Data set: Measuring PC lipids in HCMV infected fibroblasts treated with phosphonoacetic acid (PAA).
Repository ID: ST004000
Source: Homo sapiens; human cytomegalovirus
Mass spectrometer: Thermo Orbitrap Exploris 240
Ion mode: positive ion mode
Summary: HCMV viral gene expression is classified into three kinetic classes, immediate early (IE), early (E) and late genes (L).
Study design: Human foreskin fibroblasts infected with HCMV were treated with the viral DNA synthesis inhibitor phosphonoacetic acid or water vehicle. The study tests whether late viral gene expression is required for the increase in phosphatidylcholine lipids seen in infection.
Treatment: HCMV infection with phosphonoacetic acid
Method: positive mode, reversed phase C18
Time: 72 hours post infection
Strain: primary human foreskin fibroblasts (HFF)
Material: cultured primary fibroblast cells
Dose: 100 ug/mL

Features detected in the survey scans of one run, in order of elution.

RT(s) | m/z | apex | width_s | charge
698 | 424.8967 | 7.3e4 | 32 | -
699 | 938.8168 | 2.5e5 | 8 | 1
699 | 566.8882 | 2.0e5 | 48 | -
699 | 981.8670 | 1.5e5 | 17 | -
699 | 907.2593 | 8.8e4 | 9 | -
700 | 394.3466 | 6.7e4 | 14 | -
701 | 834.7545 | 5.6e5 | 9 | 1
701 | 240.2322 | 9.1e4 | 27 | -
702 | 866.8122 | 6.8e5 | 12 | 1
702 | 852.8012 | 6.0e5 | 5 | 1
702 | 664.6029 | 3.7e5 | 9 | 1
702 | 801.6940 | 2.7e5 | 6 | 1
702 | 706.6495 | 2.5e5 | 7 | -
702 | 707.6525 | 2.0e5 | 5 | -
702 | 749.7000 | 1.4e5 | 6 | -
702 | 669.5579 | 1.4e5 | 8 | -
702 | 274.2740 | 1.2e5 | 18 | -
702 | 624.2362 | 9.3e4 | 28 | -
702 | 300.0722 | 7.8e4 | 57 | -
703 | 720.6658 | 2.1e5 | 6 | -
703 | 699.2555 | 9.6e4 | 38 | -
703 | 712.4852 | 7.6e4 | 8 | -
703 | 614.4837 | 6.7e4 | 10 | -
704 | 619.5423 | 7.2e5 | 5 | 1
704 | 741.6292 | 5.0e5 | 5 | 1
704 | 735.5474 | 4.3e5 | 5 | -
704 | 656.6342 | 2.7e5 | 4 | -
704 | 946.7857 | 1.6e5 | 14 | 1
704 | 1009.8202 | 1.6e5 | 4 | -
704 | 546.4516 | 1.1e5 | 42 | -
704 | 488.8723 | 1.0e5 | 20 | -
704 | 559.4936 | 8.7e4 | 13 | -
705 | 860.7698 | 3.5e5 | 11 | -
705 | 458.4201 | 1.9e5 | 10 | -
705 | 877.7252 | 1.7e5 | 15 | -
705 | 1109.8522 | 1.6e5 | 5 | -
705 | 884.7701 | 1.5e5 | 6 | -
705 | 738.5504 | 1.1e5 | 11 | -
705 | 1105.8998 | 8.8e4 | 4 | -
705 | 992.8629 | 8.5e4 | 7 | -
706 | 338.2842 | 1.1e5 | 46 | -
707 | 698.2550 | 1.7e5 | 21 | -
707 | 1217.9869 | 1.3e5 | 4 | -
707 | 221.1172 | 9.5e4 | 32 | -
708 | 953.8366 | 1.6e5 | 5 | -
708 | 439.4621 | 1.1e5 | 36 | -
708 | 217.1071 | 8.3e4 | 20 | -
708 | 591.4365 | 8.0e4 | 14 | -
708 | 575.1750 | 7.7e4 | 22 | -
709 | 710.6809 | 7.6e5 | 6 | 1
709 | 896.7697 | 5.4e5 | 6 | 1
709 | 843.6831 | 3.8e5 | 6 | 1
709 | 639.6589 | 2.7e5 | 25 | -
709 | 1572.4272 | 2.3e5 | 4 | 1
709 | 386.3783 | 1.8e5 | 11 | -
709 | 680.7031 | 1.4e5 | 24 | -
709 | 596.6085 | 1.0e5 | 16 | -
710 | 696.6650 | 8.0e5 | 6 | 1
710 | 1268.1266 | 7.7e5 | 4 | 1
710 | 661.5318 | 5.2e5 | 6 | 1
710 | 1035.8342 | 3.1e5 | 5 | 1
710 | 861.7734 | 2.1e5 | 12 | -
710 | 952.8328 | 1.4e5 | 17 | -
710 | 910.7851 | 1.4e5 | 6 | -
710 | 753.5679 | 9.9e4 | 20 | -
710 | 562.4464 | 7.7e4 | 9 | -
710 | 695.5736 | 6.2e5 | 5 | 1
710 | 746.6809 | 5.5e5 | 6 | 1
710 | 760.6950 | 4.8e5 | 8 | -
710 | 761.6998 | 4.3e5 | 5 | -
710 | 711.5469 | 2.6e5 | 6 | -
711 | 367.3764 | 1.9e5 | 122 | -
711 | 283.2630 | 1.5e5 | 24 | -
711 | 878.7285 | 1.4e5 | 13 | -
711 | 277.1797 | 1.3e5 | 77 | -
711 | 624.8466 | 1.1e5 | 40 | -
712 | 869.6991 | 4.7e5 | 9 | -
712 | 1006.8788 | 3.8e5 | 7 | 1
712 | 914.8172 | 3.6e5 | 18 | 1
712 | 871.7048 | 1.4e5 | 7 | -
712 | 431.2377 | 1.2e5 | 37 | -
713 | 872.7699 | 8.5e5 | 17 | 1
713 | 928.8325 | 3.7e5 | 11 | 1
713 | 964.8324 | 3.3e5 | 7 | 1
713 | 927.7398 | 2.2e5 | 5 | 1
713 | 1244.0017 | 2.1e5 | 5 | 1
713 | 992.8636 | 2.1e5 | 6 | -
713 | 978.8482 | 2.0e5 | 8 | -
714 | 993.8673 | 2.2e5 | 4 | -
714 | 895.8487 | 1.3e5 | 11 | -
714 | 707.4913 | 9.8e4 | 7 | -
714 | 453.4777 | 6.7e4 | 13 | -
715 | 776.7277 | 6.6e5 | 5 | 1
715 | 697.5893 | 6.4e5 | 5 | 1
715 | 748.6960 | 5.7e5 | 5 | 1
715 | 810.7539 | 5.4e5 | 4 | 1
715 | 743.6447 | 3.4e5 | 4 | 1
715 | 870.7024 | 2.8e5 | 9 | -
715 | 592.4572 | 1.0e5 | 30 | -
715 | 612.1823 | 9.4e4 | 11 | -
